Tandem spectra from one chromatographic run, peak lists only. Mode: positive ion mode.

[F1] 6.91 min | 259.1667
-----
{57.9600, 116}
{64.9471, 510}
{80.9930, 961}
{82.9891, 415}
{95.0410, 140}
{101.0670, 267}
{101.9430, 168}
{121.0560, 104}
{123.1310, 213}
{129.0650, 181}
{133.0021, 182}
{134.9651, 110}
{147.0220, 188}
{158.0860, 158}
{159.1331, 264}
{172.9901, 128}
{182.8991, 137}
{191.0291, 999}
{198.9210, 156}
{213.0050, 274}
{214.9650, 170}
{217.0160, 146}
-----

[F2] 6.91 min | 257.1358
-----
{54.9721, 68}
{56.9900, 236}
{70.9460, 83}
{80.9281, 999}
{82.8941, 277}
{83.9880, 72}
{85.0470, 55}
{95.0941, 56}
{102.1360, 280}
{111.0611, 53}
{120.9760, 219}
{123.0560, 185}
{138.9960, 63}
{145.1040, 119}
{188.9730, 64}
{193.1050, 55}
{197.0031, 53}
{199.0471, 90}
{202.1720, 174}
{211.0560, 55}
{214.9610, 95}
{239.0510, 97}
-----

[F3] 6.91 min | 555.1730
-----
{81.0140, 265}
{105.0291, 288}
{158.9951, 247}
{172.9460, 240}
{175.0800, 219}
{216.1160, 318}
{216.9450, 775}
{226.9991, 546}
{230.9410, 514}
{232.9140, 223}
{240.9710, 999}
{249.0031, 213}
{282.9810, 330}
{292.9280, 234}
{298.2540, 286}
{298.8290, 274}
{302.9440, 192}
{350.8630, 490}
{361.0080, 249}
{366.7060, 213}
{367.0710, 199}
{419.1440, 246}
-----

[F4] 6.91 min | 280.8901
-----
{72.9601, 190}
{80.9530, 505}
{82.9540, 999}
{91.0010, 568}
{104.9340, 232}
{121.1581, 116}
{123.0731, 141}
{144.9550, 533}
{150.9890, 99}
{162.8290, 145}
{165.1351, 123}
{174.9920, 189}
{192.9940, 89}
{212.9081, 251}
{220.7770, 137}
{221.0880, 266}
{223.0080, 588}
{234.9510, 302}
{252.8120, 122}
{262.9601, 183}
{265.0320, 268}
{267.0020, 413}
-----

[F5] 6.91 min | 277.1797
-----
{56.9900, 243}
{57.9701, 999}
{60.0250, 255}
{80.9920, 603}
{97.0670, 353}
{98.9761, 229}
{114.9790, 316}
{159.0090, 454}
{161.9120, 187}
{171.0060, 512}
{202.0620, 344}
{204.0700, 470}
{206.1751, 190}
{210.0420, 735}
{216.0470, 497}
{218.0220, 190}
{220.0980, 308}
{222.0410, 542}
{228.0900, 263}
{236.1790, 579}
{258.1581, 232}
{260.0740, 361}
-----

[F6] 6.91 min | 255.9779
-----
{56.9270, 107}
{57.9160, 66}
{72.0411, 65}
{80.9941, 123}
{86.0080, 108}
{89.0391, 114}
{90.9130, 68}
{111.0840, 103}
{120.0051, 596}
{121.1240, 69}
{122.9241, 126}
{131.0270, 107}
{133.1340, 133}
{138.9401, 79}
{156.0920, 97}
{166.1100, 64}
{166.9581, 225}
{184.0850, 88}
{200.1031, 91}
{214.0930, 113}
{228.0080, 81}
{238.1270, 999}
-----

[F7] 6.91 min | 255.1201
-----
{54.9820, 96}
{56.9230, 196}
{68.9491, 124}
{71.0560, 66}
{80.9270, 999}
{83.0280, 134}
{91.0510, 69}
{95.0920, 83}
{97.0990, 114}
{98.9570, 127}
{111.0700, 111}
{118.9690, 86}
{123.0731, 193}
{129.0381, 160}
{134.9841, 194}
{139.0300, 89}
{142.0920, 64}
{158.8951, 76}
{187.0151, 72}
{195.1360, 76}
{196.9821, 79}
{237.0911, 84}
-----

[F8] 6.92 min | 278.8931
-----
{56.9660, 132}
{60.9910, 59}
{81.0161, 534}
{82.8960, 99}
{87.0100, 32}
{90.9591, 164}
{104.9630, 35}
{142.9061, 88}
{149.0430, 999}
{162.9350, 37}
{219.1070, 34}
{220.9700, 123}
{247.1301, 43}
-----

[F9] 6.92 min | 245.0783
-----
{55.0121, 286}
{64.9130, 417}
{68.9530, 174}
{80.9091, 217}
{83.0411, 267}
{84.0840, 664}
{85.0950, 185}
{86.1120, 159}
{87.0321, 199}
{99.1050, 292}
{104.0500, 133}
{105.0060, 133}
{113.0581, 146}
{126.1660, 345}
{144.0341, 257}
{145.0290, 999}
{162.9910, 162}
{186.9710, 142}
{202.1841, 285}
{204.0390, 310}
{222.0280, 264}
{227.0110, 364}
-----

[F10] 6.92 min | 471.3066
-----
{81.0341, 63}
{84.0001, 40}
{102.0740, 69}
{114.9910, 35}
{123.1060, 329}
{133.1141, 33}
{158.9960, 44}
{176.0340, 60}
{184.1220, 36}
{202.0940, 62}
{203.0670, 46}
{216.0650, 850}
{218.1851, 39}
{242.0520, 48}
{258.2031, 999}
{284.0781, 68}
{325.3250, 52}
{331.1690, 53}
{332.2400, 65}
{371.1660, 141}
{372.2080, 425}
{425.1780, 38}
-----

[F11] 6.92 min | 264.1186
-----
{57.9530, 84}
{81.0470, 54}
{82.9220, 35}
{102.0540, 100}
{123.0571, 68}
{144.1420, 74}
{202.0440, 36}
{204.0240, 623}
{206.0210, 66}
{219.9720, 73}
{221.0010, 46}
{222.1481, 999}
-----

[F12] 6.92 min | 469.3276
-----
{80.8771, 61}
{86.0581, 98}
{102.0370, 999}
{123.0691, 170}
{128.1090, 57}
{168.1221, 289}
{184.0851, 158}
{197.0450, 44}
{223.1370, 47}
{251.1201, 68}
{264.9791, 45}
{286.0510, 40}
{289.1090, 73}
{302.0270, 68}
{329.0590, 82}
{340.2450, 42}
{343.2710, 198}
{369.1950, 303}
{401.2561, 87}
{409.2760, 61}
{439.2241, 37}
{451.1710, 38}
-----

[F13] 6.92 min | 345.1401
-----
{80.9130, 688}
{82.8931, 463}
{90.9900, 467}
{102.0950, 217}
{104.9550, 75}
{123.0670, 138}
{134.9830, 77}
{140.8820, 167}
{148.9111, 96}
{158.8501, 59}
{188.9630, 88}
{197.0970, 102}
{204.0810, 415}
{208.8810, 131}
{219.0020, 149}
{221.9470, 999}
{224.9700, 69}
{240.9940, 61}
{242.8950, 86}
{276.8980, 68}
{286.9831, 171}
{327.2000, 86}
-----

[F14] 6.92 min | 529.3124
-----
{81.0441, 34}
{84.0011, 35}
{102.0840, 98}
{123.0561, 63}
{158.9280, 37}
{184.1100, 97}
{220.1661, 93}
{260.2340, 128}
{325.0890, 32}
{342.2701, 62}
{382.2831, 122}
{389.1670, 268}
{429.2021, 999}
{469.1871, 34}
{473.1390, 49}
{482.3670, 64}
-----

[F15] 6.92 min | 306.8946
-----
{64.9540, 65}
{81.0300, 172}
{82.9590, 73}
{91.0201, 999}
{99.0740, 92}
{102.0850, 75}
{120.9971, 139}
{123.0110, 75}
{135.0140, 144}
{145.0491, 58}
{162.9530, 82}
{164.9840, 65}
{166.0331, 114}
{170.9550, 489}
{187.0140, 128}
{188.9610, 78}
{190.9740, 353}
{212.9810, 91}
{238.9640, 119}
{246.9620, 112}
{249.0130, 531}
{289.0280, 142}
-----

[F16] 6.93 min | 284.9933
-----
{80.9410, 999}
{83.9911, 34}
{88.0760, 33}
{90.9390, 320}
{98.9911, 40}
{123.0270, 44}
{142.0300, 32}
{143.0640, 35}
{149.0260, 145}
{158.9470, 58}
{159.9500, 33}
{216.9790, 56}
{224.9160, 32}
-----

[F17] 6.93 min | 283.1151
-----
{54.9291, 102}
{88.0461, 368}
{142.1010, 999}
-----

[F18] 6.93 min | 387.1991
-----
{80.9161, 573}
{91.0520, 193}
{123.0220, 427}
{134.9680, 999}
{143.0260, 377}
{148.9530, 243}
{183.0740, 335}
{190.9191, 430}
{203.0810, 190}
{220.9750, 355}
{223.0231, 360}
{224.9940, 592}
{225.9840, 205}
{227.0381, 893}
{229.0060, 236}
{239.1720, 277}
{241.0160, 380}
{246.0441, 259}
{251.0800, 429}
{255.1950, 617}
{271.0450, 310}
{301.0920, 238}
-----

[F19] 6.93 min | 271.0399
-----
{80.9461, 103}
{82.9230, 75}
{88.0450, 34}
{90.9451, 57}
{105.0461, 417}
{117.0180, 83}
{123.0540, 69}
{134.9550, 999}
{142.0070, 35}
{145.0331, 56}
{164.9620, 39}
{202.0140, 42}
{202.9590, 84}
{213.0040, 39}
{220.8461, 35}
{242.8380, 55}
-----

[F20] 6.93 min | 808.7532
-----
{135.0400, 84}
{216.9041, 999}
{226.8990, 400}
{284.8210, 92}
{288.9740, 87}
{295.1110, 89}
{332.9690, 116}
{342.6830, 222}
{343.0771, 181}
{352.9350, 210}
{362.7560, 149}
{370.8911, 118}
{400.8250, 372}
{410.7910, 565}
{418.7560, 113}
{420.9961, 102}
{442.8900, 98}
{468.8170, 212}
{498.7990, 132}
{536.8730, 183}
{576.6221, 87}
{587.1080, 87}
-----

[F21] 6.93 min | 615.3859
-----
{100.0671, 33}
{101.9580, 32}
{123.1580, 51}
{123.9990, 46}
{159.0620, 54}
{200.1150, 85}
{202.1001, 45}
{216.0441, 204}
{216.9551, 41}
{228.9611, 33}
{232.1250, 61}
{302.1470, 32}
{314.1671, 102}
{371.2210, 75}
{401.0650, 78}
{401.3690, 81}
{456.0990, 36}
{475.1750, 37}
{515.2640, 160}
{515.8060, 31}
{555.2681, 36}
{615.3840, 999}
-----

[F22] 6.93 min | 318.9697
-----
{64.9181, 86}
{80.9370, 813}
{82.9490, 108}
{90.9370, 77}
{98.9750, 218}
{134.9750, 999}
{138.8181, 123}
{140.8270, 63}
{142.9350, 99}
{144.9300, 77}
{182.9371, 124}
{191.0491, 314}
{201.0991, 53}
{203.0181, 740}
{217.1410, 53}
{221.1100, 54}
{225.0020, 61}
{245.0660, 60}
{250.8510, 87}
{258.9840, 71}
{260.8550, 87}
{301.0651, 126}
-----

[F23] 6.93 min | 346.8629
-----
{80.9520, 999}
{82.8880, 401}
{90.9510, 590}
{102.0701, 322}
{103.0890, 149}
{105.0201, 123}
{108.0690, 136}
{123.0700, 85}
{124.0460, 67}
{142.9540, 187}
{158.8780, 131}
{163.0010, 127}
{211.0500, 108}
{218.8040, 77}
{220.8780, 198}
{224.0220, 105}
{231.0081, 129}
{246.2150, 140}
{247.0871, 196}
{278.9041, 290}
{287.0770, 84}
{289.1000, 233}
-----

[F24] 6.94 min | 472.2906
-----
{81.0340, 73}
{84.0351, 31}
{100.9560, 52}
{102.1210, 56}
{115.0940, 37}
{158.9901, 59}
{176.0681, 48}
{201.0150, 65}
{202.1401, 46}
{216.1010, 999}
{218.0381, 34}
{242.1870, 50}
{258.1830, 985}
{284.2570, 38}
{325.1291, 42}
{332.0960, 60}
{371.2840, 97}
{372.1380, 243}
{425.2620, 49}
-----

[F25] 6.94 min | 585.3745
-----
{80.9730, 86}
{84.0620, 180}
{91.0321, 91}
{102.0810, 999}
{123.1240, 321}
{184.2200, 821}
{202.1070, 932}
{216.1060, 171}
{245.1370, 75}
{246.0331, 85}
{248.9571, 80}
{284.0901, 966}
{285.0061, 77}
{302.2870, 161}
{324.0440, 87}
{371.0590, 81}
{371.3980, 100}
{385.2331, 430}
{449.3040, 252}
{467.4370, 246}
{485.1600, 306}
{485.5540, 141}
-----

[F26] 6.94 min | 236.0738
-----
{55.9770, 191}
{56.9911, 344}
{58.0000, 136}
{77.0401, 159}
{85.9980, 48}
{86.9641, 37}
{95.0470, 465}
{102.0890, 61}
{104.0270, 218}
{105.0630, 97}
{109.0110, 44}
{133.0790, 95}
{135.0861, 83}
{140.9890, 553}
{162.0660, 46}
{175.9391, 42}
{179.1480, 103}
{179.8811, 118}
{180.1911, 164}
{218.2740, 49}
{219.0511, 999}
{220.0911, 37}
-----

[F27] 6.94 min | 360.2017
-----
{62.0430, 68}
{73.0050, 57}
{81.0450, 110}
{83.9950, 65}
{90.8871, 35}
{98.9670, 172}
{102.1200, 999}
{123.0970, 324}
{141.9630, 47}
{146.1070, 70}
{158.9950, 360}
{162.0401, 52}
{163.0220, 91}
{164.0130, 70}
{175.9980, 191}
{184.1330, 40}
{216.0690, 425}
{218.9510, 48}
{220.1330, 57}
{223.9161, 36}
{260.1180, 270}
{342.0641, 38}
-----

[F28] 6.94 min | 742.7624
-----
{158.8220, 108}
{208.9010, 113}
{216.8510, 999}
{218.8121, 464}
{226.9100, 571}
{266.8120, 95}
{284.7250, 96}
{286.8761, 149}
{334.9030, 141}
{343.0261, 130}
{344.8941, 219}
{385.0001, 98}
{402.8630, 529}
{410.6540, 111}
{412.9271, 260}
{420.7830, 164}
{424.7090, 93}
{442.7561, 107}
{470.6990, 105}
{492.7650, 97}
{508.8181, 103}
{538.8530, 157}
-----

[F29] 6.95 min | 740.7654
-----
{80.9060, 109}
{91.0650, 93}
{134.9711, 89}
{206.8910, 106}
{216.9120, 999}
{226.9630, 568}
{274.8990, 107}
{282.8550, 66}
{284.8610, 140}
{332.9620, 168}
{342.8230, 331}
{350.7550, 69}
{352.9550, 122}
{400.7971, 275}
{410.8221, 303}
{429.0840, 67}
{444.7720, 67}
{468.7491, 129}
{506.7110, 65}
{532.8840, 62}
{536.7950, 65}
{554.6170, 59}
-----

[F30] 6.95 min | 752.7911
-----
{90.9940, 223}
{158.9261, 190}
{208.8941, 170}
{216.8600, 823}
{218.8850, 630}
{226.9160, 999}
{256.8771, 146}
{286.9150, 125}
{344.8260, 415}
{352.7980, 217}
{354.7960, 186}
{366.7371, 152}
{412.7650, 242}
{413.2161, 184}
{422.8800, 288}
{430.9120, 162}
{432.8741, 123}
{434.7160, 130}
{452.9761, 162}
{480.8450, 265}
{490.9741, 128}
{566.6230, 164}
-----

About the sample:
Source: Homo sapiens
Instrument: Orbitrap Eclipse
Method: MS/MS in quadrupole linear ion trap
Material: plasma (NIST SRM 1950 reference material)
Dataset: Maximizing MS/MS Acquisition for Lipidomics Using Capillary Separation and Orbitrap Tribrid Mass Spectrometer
